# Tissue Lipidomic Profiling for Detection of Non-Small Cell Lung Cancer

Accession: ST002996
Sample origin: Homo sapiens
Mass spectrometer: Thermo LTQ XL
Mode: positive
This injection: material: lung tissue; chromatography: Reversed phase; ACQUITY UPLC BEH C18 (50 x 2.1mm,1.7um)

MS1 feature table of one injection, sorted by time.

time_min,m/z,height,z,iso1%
0.45,204.1232,4.5e8,1,10
0.45,162.1126,2.1e8,1,8
0.45,118.0865,5.9e7,1,5
0.45,402.1824,5.1e7,1,22
0.45,146.1175,1.2e7,-,-
0.45,203.1504,1.2e7,1,9
0.45,218.1387,1.1e7,-,-
0.45,248.1492,1.0e7,-,-
0.45,160.1332,1.0e7,-,-
0.45,144.1019,8.5e6,-,-
0.47,358.2011,3.2e7,1,24
0.47,437.2357,2.5e7,1,19
0.47,169.9858,1.9e7,-,-
0.47,481.2619,1.6e7,1,22
0.47,424.1642,1.2e7,-,-
0.47,216.9227,9.4e6,-,-
0.47,525.2881,8.4e6,-,-
0.47,137.0709,7.8e6,-,-
0.47,440.1381,7.5e6,1,18
0.47,226.9514,6.8e6,-,-
0.47,292.1976,6.1e6,-,-
0.49,104.1075,3.5e8,1,6
0.49,409.1832,4.8e7,1,20
0.49,365.1571,4.8e7,1,15
0.49,349.1831,4.1e7,1,16
0.49,453.2094,3.9e7,1,18
0.49,221.1859,3.9e7,1,11
0.49,393.2093,3.6e7,1,19
0.49,305.1570,3.5e7,1,12
0.49,497.2357,2.7e7,1,22
0.49,159.0277,1.9e7,1,6
0.49,162.1488,1.7e7,1,9
0.49,541.2620,1.6e7,1,21
0.49,261.1308,1.4e7,1,10
0.49,585.2881,9.8e6,1,26
0.49,192.0242,8.5e6,-,-
0.49,214.0062,8.3e6,-,-
0.49,178.1338,7.6e6,1,12
0.49,232.8966,6.5e6,-,-
0.49,112.8960,6.5e6,-,-
0.51,140.0682,6.0e7,1,5
0.51,156.0421,5.7e7,1,5
0.51,137.0458,4.1e7,1,6
0.51,321.1308,2.3e7,1,13
0.51,176.0658,1.2e7,-,-
0.51,257.1471,1.2e7,-,-
0.51,194.1151,9.6e6,-,-
0.51,175.0016,9.3e6,-,-
0.51,277.1047,9.0e6,-,-
0.51,184.0944,8.0e6,-,-
0.51,210.0501,7.8e6,-,-
0.51,185.9597,7.4e6,-,-
0.51,226.1048,7.1e6,-,-
0.51,322.1913,6.6e6,1,27
0.53,132.1020,4.2e7,1,8
0.53,123.0554,2.1e7,1,10
0.53,357.2323,2.0e7,1,29
0.53,166.0863,1.7e7,1,10
0.53,116.0709,1.6e7,1,7
0.53,218.2113,1.4e7,1,16
0.53,137.0709,8.9e6,-,-
0.53,236.1619,7.7e6,-,-
0.53,126.0221,7.1e6,-,-
0.57,120.0810,1.1e7,1,11
0.57,250.1776,9.7e6,-,-
0.57,148.0603,7.1e6,-,-
0.57,274.2011,6.0e6,-,-
0.60,425.1359,4.3e8,1,24
0.60,409.1620,1.4e8,1,24
0.60,404.2065,7.2e7,1,24
0.60,246.2426,2.5e7,1,17
0.60,267.1225,1.4e7,1,17
0.60,334.2349,1.2e7,1,22
0.60,228.1957,1.1e7,-,-
0.60,336.2505,9.5e6,-,-
0.60,388.2538,5.9e6,-,-
0.62,453.1671,4.3e8,1,28
0.62,387.1799,2.6e8,1,25
0.62,437.1931,1.4e8,1,27
0.62,340.2819,4.4e7,1,18
0.62,384.3080,3.9e7,1,22
0.62,839.3393,2.3e7,1,48
0.62,867.3707,1.7e7,1,54
0.62,428.3343,1.4e7,1,29
0.62,400.2820,1.1e7,-,-
0.62,406.3523,9.3e6,1,26
0.62,356.2557,9.1e6,-,-
0.62,105.0701,9.0e6,-,-
0.62,518.3108,8.6e6,1,44
0.62,121.0649,6.9e6,-,-
0.62,546.3058,6.4e6,1,26
0.64,274.2739,1.6e9,1,17
0.64,415.2114,4.0e8,1,27
0.64,318.3001,3.6e8,1,20
0.64,432.2378,1.3e8,1,27
0.64,362.3260,8.5e7,1,21
0.64,119.0854,2.7e7,1,10
0.64,281.1381,1.9e7,1,18
0.64,616.4202,9.2e6,1,42
0.64,112.0871,7.5e6,-,-
0.67,230.2477,1.3e8,1,16
0.67,304.2996,6.1e7,1,25
0.67,644.4512,2.3e7,1,41
0.67,290.2686,2.3e7,1,19
0.67,135.0804,1.1e7,1,12
0.67,274.2895,1.0e7,-,-
0.67,350.2089,7.7e6,-,-
0.67,344.2794,7.0e6,-,-
0.70,294.2426,3.5e7,1,19
0.70,460.2688,2.7e7,1,32
0.70,288.2893,1.0e7,1,23
0.70,147.1127,8.7e6,-,-
0.70,286.3103,7.8e6,1,16
0.70,332.1984,6.6e6,1,35
0.70,316.2842,6.4e6,-,-
0.74,346.3313,6.0e7,1,24
0.74,272.2582,2.6e7,1,17
0.74,370.2948,2.1e7,1,24
0.74,390.3573,1.4e7,1,26
0.74,316.2244,9.6e6,1,24
0.74,254.2476,8.4e6,1,21
0.74,263.2217,8.3e6,-,-
0.74,352.2245,8.0e6,1,25
0.74,301.1773,5.8e6,-,-
0.76,302.3051,2.0e8,1,20
0.76,112.0872,1.4e7,1,9
0.78,664.4622,6.2e6,1,38
0.79,296.2583,2.8e8,1,20
0.79,318.2401,1.0e8,1,21
0.79,334.2139,6.6e7,1,20
0.79,320.2557,6.6e7,1,19
0.79,278.2475,4.6e7,1,19
0.79,184.0732,3.8e7,1,7
0.79,372.3105,3.4e7,1,22
0.79,532.3841,2.9e7,1,33
0.79,279.2316,2.1e7,1,20
0.79,576.4101,2.0e7,1,29
0.79,553.3134,1.3e7,1,30
0.79,258.2790,1.3e7,1,13
0.79,484.3840,1.3e7,1,27
0.79,620.4362,1.0e7,1,33
0.79,341.3158,8.6e6,1,24
0.79,261.2212,8.2e6,1,20
0.79,597.3395,7.8e6,1,38
0.81,444.3316,4.7e7,1,26
0.81,488.3577,3.8e7,1,33
0.81,398.3263,3.0e7,1,25
0.81,175.1189,1.9e7,-,-
0.81,509.2873,1.6e7,1,26
0.81,465.2610,1.6e7,1,29
0.81,449.2868,1.5e7,1,24
0.81,396.3317,1.4e7,1,22
0.81,440.3579,1.3e7,1,26
0.81,493.3131,9.5e6,-,-
0.81,352.3053,8.5e6,1,19
0.81,316.3207,8.2e6,1,22
0.81,335.2788,7.5e6,1,21
0.81,528.4103,7.4e6,1,31
0.85,400.3055,4.2e7,1,24
0.85,526.2923,2.1e7,1,29
0.85,356.2791,2.0e7,1,23
0.85,405.2608,1.5e7,1,27
0.85,421.2347,1.4e7,1,25
0.85,190.1258,1.2e7,-,-
0.85,416.3368,1.1e7,1,29
0.85,383.2788,9.9e6,-,-
0.85,448.3416,9.2e6,1,28
0.85,361.2344,6.4e6,-,-
0.85,468.3078,6.3e6,1,29
0.85,377.2085,6.0e6,-,-
0.88,544.3395,4.5e7,1,31
0.88,424.3418,3.8e7,1,28
0.88,336.2295,3.7e7,1,20
0.88,442.3523,1.6e7,1,30
0.88,368.4247,1.2e7,1,28
0.88,348.2873,1.2e7,-,-
0.88,291.2527,1.0e7,1,18
0.88,494.3241,9.6e6,1,26
0.88,354.3362,6.0e6,-,-
0.88,678.4780,5.8e6,1,47
0.91,300.2895,1.1e8,1,19
0.91,280.2633,1.1e8,1,19
0.91,502.2925,1.0e8,1,29
0.91,298.2738,9.9e7,1,21
0.91,282.2789,9.4e7,1,19
0.91,520.3396,5.6e7,1,29
0.91,324.2894,3.6e7,1,24
0.91,263.2367,1.4e7,1,17
0.91,346.2713,1.2e7,1,22
0.91,597.5561,1.1e7,1,36
0.91,339.3005,1.0e7,1,21
0.91,343.3316,8.8e6,1,22
0.91,418.3888,8.6e6,-,-
0.91,590.4258,7.2e6,1,34
0.91,524.2747,7.1e6,-,-
0.91,546.3996,6.9e6,1,30
0.91,362.2456,6.7e6,1,24
0.91,595.5403,6.2e6,-,-
0.91,634.4519,6.1e6,1,49
0.93,330.3364,1.7e8,1,21
0.93,298.3466,6.1e7,1,20
0.93,374.3625,4.8e7,1,23
0.93,284.3309,2.5e7,1,19
0.93,342.3728,9.8e6,1,25
0.93,478.2925,9.3e6,1,27
0.93,350.3052,6.0e6,1,25
0.93,528.3087,6.0e6,1,38
0.96,410.3475,6.5e6,-,-
0.96,454.3739,6.0e6,-,-
1.00,400.3421,2.0e8,1,25
1.00,356.3519,8.1e7,1,24
1.00,524.2980,9.9e6,1,29
1.00,286.3101,8.4e6,1,23
1.00,718.4279,6.6e6,1,38
1.00,666.3973,6.1e6,1,33
1.03,550.4462,1.6e7,1,38
1.03,531.2738,1.3e7,1,34
1.03,650.4021,1.2e7,1,36
1.03,523.2454,8.4e6,1,28
1.03,600.4677,8.2e6,1,28
1.03,342.3364,5.9e6,-,-
1.05,426.3576,1.4e8,1,28
1.05,485.2893,2.5e7,1,34
1.05,610.3710,2.4e7,1,32
1.05,502.3160,1.8e7,1,36
1.05,676.4176,9.6e6,1,41
1.05,556.4414,7.8e6,1,33
1.05,662.4021,7.0e6,-,-
1.07,580.3605,1.5e7,1,30
1.07,336.3257,1.4e7,1,26
1.07,518.3215,1.2e7,1,26
1.07,444.3681,9.8e6,1,26
1.07,512.4154,9.7e6,1,23
1.07,344.3157,9.6e6,1,24
1.09,496.3399,4.5e8,1,28
1.09,594.3761,6.3e7,1,34
1.09,326.3051,1.6e7,1,23
1.09,374.3026,1.3e7,1,23
1.09,308.2945,1.1e7,1,24
1.09,468.3892,8.9e6,1,25
1.09,376.3184,7.9e6,1,27
1.09,452.3731,6.8e6,1,35
1.10,522.3552,9.3e7,1,28
1.10,352.3207,9.0e7,1,23
1.10,530.3240,1.1e7,1,30
1.10,424.3629,7.3e6,-,-
1.10,690.4330,6.7e6,1,47
1.14,636.3865,2.5e7,1,36
1.14,254.2476,2.0e7,1,16
1.14,454.2924,1.9e7,1,20
1.14,620.3916,1.6e7,1,36
1.14,654.3314,9.2e6,1,38
1.14,414.3575,8.7e6,1,27
1.14,570.4571,6.0e6,1,21
1.18,480.3083,3.3e7,1,26
1.18,646.4072,1.1e7,1,40
1.18,468.3252,8.9e6,1,29
1.18,552.3295,7.5e6,1,27
1.21,480.3445,1.4e7,-,-
1.21,578.3808,6.4e6,1,31
1.21,446.4201,5.9e6,1,21
1.24,402.3940,2.8e7,1,26
1.24,312.3622,1.2e7,1,21
1.24,660.4229,1.2e7,1,39
1.24,636.4228,9.7e6,1,41
1.27,280.2636,3.4e8,1,19
1.27,358.3678,1.9e8,1,26
1.27,326.3781,1.8e8,1,24
1.27,482.3603,2.2e7,1,27
1.27,536.3346,9.1e6,1,25
1.27,510.3554,6.2e6,1,34
1.31,263.2368,3.9e7,1,21
1.31,438.2977,3.6e7,1,24
1.31,559.5195,2.3e7,1,44
1.31,508.3760,1.8e7,1,29
1.31,526.3137,1.6e7,1,28
1.31,606.4125,1.0e7,1,32
1.31,662.4379,8.4e6,1,30
1.31,580.3970,8.3e6,1,32
1.31,245.2263,7.6e6,1,18
1.34,464.3133,1.5e7,1,24
1.34,686.4383,9.3e6,-,-
1.36,428.3735,1.5e8,1,29
1.36,314.3414,1.4e7,1,20
1.36,578.3451,9.6e6,1,30
1.40,454.3887,1.6e7,1,30
1.40,678.4334,1.1e7,1,38
1.40,564.3658,6.8e6,1,29
1.42,638.4023,2.3e7,1,37
1.42,354.3363,2.2e7,1,28
1.42,336.3257,1.2e7,1,25
1.42,676.4534,6.8e6,1,51
1.42,860.5272,6.6e6,1,55
1.42,878.5378,6.3e6,1,53
1.42,588.3656,5.9e6,1,28
1.45,376.3183,7.0e6,-,-
1.48,256.2634,2.0e8,1,16
1.48,297.2897,1.0e7,1,19
1.48,270.3153,8.1e6,1,24
1.48,596.3544,6.4e6,1,23
1.52,700.4539,2.0e7,1,43
1.52,372.3468,1.6e7,1,26
1.52,608.3918,1.1e7,1,41
1.52,602.3811,8.8e6,1,30
1.55,524.3709,2.1e8,1,31
1.55,622.4073,8.6e7,1,35
1.55,862.5425,8.3e6,-,-
1.55,561.5349,7.8e6,1,44
1.55,702.4685,6.4e6,1,45
1.58,648.4229,9.7e6,1,46
1.58,282.2661,8.7e6,-,-
1.58,718.4642,7.0e6,1,42
1.61,282.2790,1.8e9,1,19
1.61,482.3237,5.1e7,1,24
1.61,265.2524,4.2e7,1,20
1.61,344.2615,1.6e7,1,22
1.61,304.2607,1.3e7,1,20
1.61,247.2418,1.3e7,1,18
1.65,563.5508,2.7e8,1,42
1.65,664.4178,4.1e7,1,41
1.65,650.4384,2.3e7,1,37
1.65,282.2627,1.2e7,-,-
1.65,628.3968,7.6e6,1,28
1.65,672.4587,6.2e6,1,37
1.67,674.4384,2.1e7,1,35
1.67,804.5371,1.2e7,1,46
1.67,496.3566,1.2e7,1,34
1.67,580.3606,8.5e6,1,38
1.67,684.4591,8.1e6,1,45
1.67,844.5320,6.7e6,-,-
1.70,830.5523,1.1e7,-,-
1.70,228.1957,7.3e6,1,20
1.72,846.5478,1.1e7,1,51
1.76,688.4540,2.6e7,1,44
1.76,664.4540,1.2e7,1,37
1.82,828.5375,2.3e7,1,51
1.82,510.3917,1.4e7,1,28
1.82,642.4124,7.7e6,1,37
1.86,466.3289,3.5e7,1,27
1.89,334.3101,8.6e6,1,23
1.93,678.4699,9.7e6,1,44
1.96,546.4366,7.9e6,1,35
1.96,456.4043,7.2e6,1,27
2.06,558.4366,6.2e7,1,40
2.12,812.5418,8.8e6,1,41
2.12,565.5663,7.6e6,1,39
2.12,888.5586,6.7e6,1,50
2.16,728.4853,2.3e7,1,49
2.16,567.5820,1.9e7,1,45
2.16,890.5740,7.0e6,1,56
2.16,386.3261,6.4e6,1,25
2.19,284.2948,2.5e8,1,19
2.19,325.3210,1.0e7,1,22
2.19,872.5637,6.0e6,1,51
2.21,310.3104,2.6e8,1,22
2.21,806.5535,5.2e7,1,47
2.21,593.5976,3.1e7,1,38
2.21,619.6132,2.8e7,1,46
2.26,770.4962,1.1e7,1,45
2.30,790.5585,5.4e7,1,47
2.36,336.3258,4.1e7,1,26
2.36,456.4408,1.6e7,1,32
2.36,367.3356,6.5e6,1,32
2.39,832.5682,1.2e7,1,48
2.43,401.3413,2.1e7,1,31
2.52,788.5431,5.0e7,1,47
2.52,479.3342,6.1e6,1,28
2.56,368.4249,7.1e6,1,26
2.68,431.1787,2.2e7,1,29
2.70,856.5693,2.2e7,1,55
3.17,312.3257,2.4e7,1,24
3.17,649.6600,1.2e7,1,52
3.19,338.3415,9.5e8,1,22
3.19,675.6759,2.0e8,1,50
3.19,360.3232,2.1e7,1,27
3.22,321.3149,1.6e7,1,25
3.26,834.5845,3.6e7,1,46
3.26,798.5260,7.0e6,1,46
3.28,790.5586,8.4e7,1,46
3.28,772.5477,5.7e7,1,48
3.28,756.5171,1.2e7,1,42
3.30,818.5890,4.2e7,1,47
3.32,796.5473,2.1e7,1,52
3.34,814.5583,2.9e7,1,53
3.34,484.4721,2.1e7,1,34
3.38,822.5632,6.2e6,1,54
3.40,858.5843,1.4e7,1,55
3.40,874.5794,1.1e7,1,53
3.40,841.6410,6.1e6,1,44
3.42,452.3215,5.8e6,-,-
3.45,560.5034,7.7e6,1,43
3.47,642.4361,1.8e7,1,42
3.47,838.5580,6.3e6,1,54
3.49,816.5742,6.7e7,1,50
3.49,840.5737,1.4e7,1,51
3.51,468.4773,6.2e6,1,32
3.59,798.5631,2.6e7,1,49
3.59,536.5037,7.4e6,1,40
3.63,673.5275,7.2e6,1,44
3.68,384.3469,1.8e7,-,-
